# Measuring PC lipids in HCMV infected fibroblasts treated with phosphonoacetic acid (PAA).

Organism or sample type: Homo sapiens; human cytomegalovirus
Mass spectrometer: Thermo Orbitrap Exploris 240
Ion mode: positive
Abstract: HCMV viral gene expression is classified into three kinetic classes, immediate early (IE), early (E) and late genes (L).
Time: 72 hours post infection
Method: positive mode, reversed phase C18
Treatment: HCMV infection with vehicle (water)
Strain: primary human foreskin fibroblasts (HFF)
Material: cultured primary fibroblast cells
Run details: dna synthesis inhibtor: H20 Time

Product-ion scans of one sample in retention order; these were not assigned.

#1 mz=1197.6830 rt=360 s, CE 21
226.0685(35)
336.0665(1000)
337.0699(282)
517.9175(44)
615.2203(34)
705.5425(60)
822.4414(43)
884.6054(274)
885.6089(697)
907.8089(46)
991.5855(43)
1180.6765(426)
1197.6788(415)

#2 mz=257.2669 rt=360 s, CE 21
60.0570(7)
66.0478(6)
195.0122(16)
257.2669(1000)

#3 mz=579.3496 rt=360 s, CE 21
88.1122(48)
114.9198(40)
156.9035(36)
230.0423(37)
256.8218(43)
264.2686(599)
265.2725(53)
314.0852(194)
317.7142(39)
335.3189(39)
344.8131(36)
347.0952(89)
365.1050(221)
502.4980(42)
579.3497(1000)

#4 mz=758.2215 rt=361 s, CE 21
108.0832(23)
149.0449(71)
163.0401(24)
167.0551(39)
184.0732(419)
221.0846(46)
225.0430(53)
231.1542(24)
239.0947(50)
281.0505(142)
299.0618(246)
341.0159(52)
355.0702(135)
359.0283(130)
413.2667(178)
413.2959(38)
414.2700(31)
415.0360(152)
420.8883(22)
423.3087(23)
429.0888(62)
503.1084(119)
543.2892(25)
626.4075(26)
674.6192(24)
748.5864(30)
758.2208(1000)

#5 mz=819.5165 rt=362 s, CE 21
121.9953(115)
125.8499(115)
160.1079(136)
184.0735(357)
186.9568(126)
187.0584(106)
198.0620(118)
228.2411(130)
260.9786(124)
261.2209(148)
337.2733(280)
343.1914(126)
361.7449(130)
385.2748(146)
429.2403(1000)

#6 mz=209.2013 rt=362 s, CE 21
149.0233(236)
150.0267(6)
167.0341(43)
191.0703(6)
203.0861(16)
209.2011(1000)

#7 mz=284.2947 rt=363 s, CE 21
284.0555(5)
284.2946(1000)

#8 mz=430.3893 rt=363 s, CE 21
60.0808(1000)
64.9774(196)
98.9841(177)
107.9671(72)
158.9640(992)
168.9517(76)
211.2428(78)
311.2940(137)
342.7087(96)
360.0297(117)

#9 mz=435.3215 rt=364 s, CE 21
55.9263(178)
67.0104(192)
84.0588(150)
105.9404(172)
127.0760(178)
153.1061(147)
169.8598(163)
270.9040(199)
328.3192(164)
435.3225(1000)

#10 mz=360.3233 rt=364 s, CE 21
360.3236(1000)

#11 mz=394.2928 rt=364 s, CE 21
69.9138(105)
71.0856(238)
72.0889(155)
82.0227(98)
88.9237(123)
104.1328(114)
149.0232(326)
150.0269(459)
151.0277(585)
152.0312(268)
169.0383(149)
169.9951(113)
209.1170(225)
357.7826(104)
372.2778(134)
394.2987(1000)

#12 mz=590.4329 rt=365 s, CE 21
102.1277(1000)
590.4320(202)

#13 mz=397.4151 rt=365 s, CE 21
57.0056(541)
57.0699(1000)
60.0808(843)
91.0038(490)
127.1119(862)
227.7478(586)

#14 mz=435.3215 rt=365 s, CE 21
77.0642(449)
100.1285(334)
138.0127(294)
149.0233(599)
164.9208(331)
298.7128(323)
391.2833(1000)

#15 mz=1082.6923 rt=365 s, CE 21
149.0597(13)
205.1221(14)
212.8952(9)
219.1743(54)
251.2279(10)
363.9972(11)
415.1727(22)
471.2380(27)
474.0183(12)
527.2988(34)
563.2271(375)
564.2301(30)
617.7153(15)
619.2893(238)
620.2919(17)
675.3522(288)
675.4269(14)
676.3540(25)
711.2799(30)
729.2899(144)
731.4144(358)
732.4208(21)
767.3422(29)
785.3511(45)
787.4772(154)
823.4038(18)
841.4168(29)
843.5387(30)
879.4705(18)
897.4763(11)
1082.6929(1000)

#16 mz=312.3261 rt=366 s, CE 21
95.9332(8)
125.1071(8)
169.1021(8)
203.0695(11)
292.9546(8)
312.3260(1000)

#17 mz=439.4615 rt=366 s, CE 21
59.0816(782)
60.0614(641)
102.1277(1000)
163.1563(738)
184.1366(713)
366.3740(842)
381.0443(899)

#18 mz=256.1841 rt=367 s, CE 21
88.0756(17)
194.0093(75)
256.1841(1000)

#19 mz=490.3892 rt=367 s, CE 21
55.9722(57)
100.1120(781)
240.1392(53)
261.1003(63)
274.7259(58)
322.1285(87)
377.1877(478)
378.1910(1000)
400.3120(62)
433.2495(164)
434.2533(889)
490.3889(87)

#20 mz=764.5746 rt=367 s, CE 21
102.1276(1000)
158.9633(48)
184.0729(195)
235.0984(44)
311.2582(94)
383.7749(39)
413.2658(49)
520.6650(48)
625.1221(41)
628.4332(50)
755.7097(50)
764.5817(375)

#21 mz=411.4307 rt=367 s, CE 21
53.8411(937)
55.2114(881)
60.3833(953)
62.2766(911)
65.7311(750)
68.3005(779)
71.0708(1000)
75.1047(841)
76.8063(860)
129.7675(923)
133.2502(772)
134.2859(736)
168.3904(839)

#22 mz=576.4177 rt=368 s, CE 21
88.1120(1000)
102.1278(54)
576.4183(255)

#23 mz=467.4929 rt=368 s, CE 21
74.0965(748)
75.0997(348)
102.1279(1000)
133.8432(367)
133.8732(355)
158.0855(383)
194.0288(331)
201.7718(345)
329.9471(357)
421.0009(392)

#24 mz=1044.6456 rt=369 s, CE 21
791.4762(15)
882.5909(49)
906.6005(16)
1028.0671(17)
1044.6438(1000)

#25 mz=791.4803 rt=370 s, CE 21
95.0861(9)
177.2150(7)
184.0733(19)
435.1883(17)
452.7484(7)
453.1992(16)
463.2198(14)
481.2282(11)
605.5509(24)
606.5530(82)
732.8124(7)
791.4802(1000)

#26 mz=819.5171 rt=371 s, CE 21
102.1279(179)
132.0780(191)
184.0732(211)
284.9807(170)
429.2408(541)
434.4784(187)
819.5152(1000)

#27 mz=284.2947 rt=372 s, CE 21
284.0560(6)
284.2945(1000)

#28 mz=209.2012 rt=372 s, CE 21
127.1229(5)
149.0233(101)
167.0340(21)
209.2011(1000)

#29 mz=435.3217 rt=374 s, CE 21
50.0532(340)
53.0210(318)
214.7976(309)
215.0645(325)
324.2629(321)
402.7203(330)
435.3240(1000)

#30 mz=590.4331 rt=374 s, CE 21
87.0738(29)
102.1277(1000)
125.1263(27)
135.1176(26)
147.9038(24)
170.0962(28)
171.9276(26)
213.1183(33)
214.9671(25)
346.6763(32)
590.4328(215)
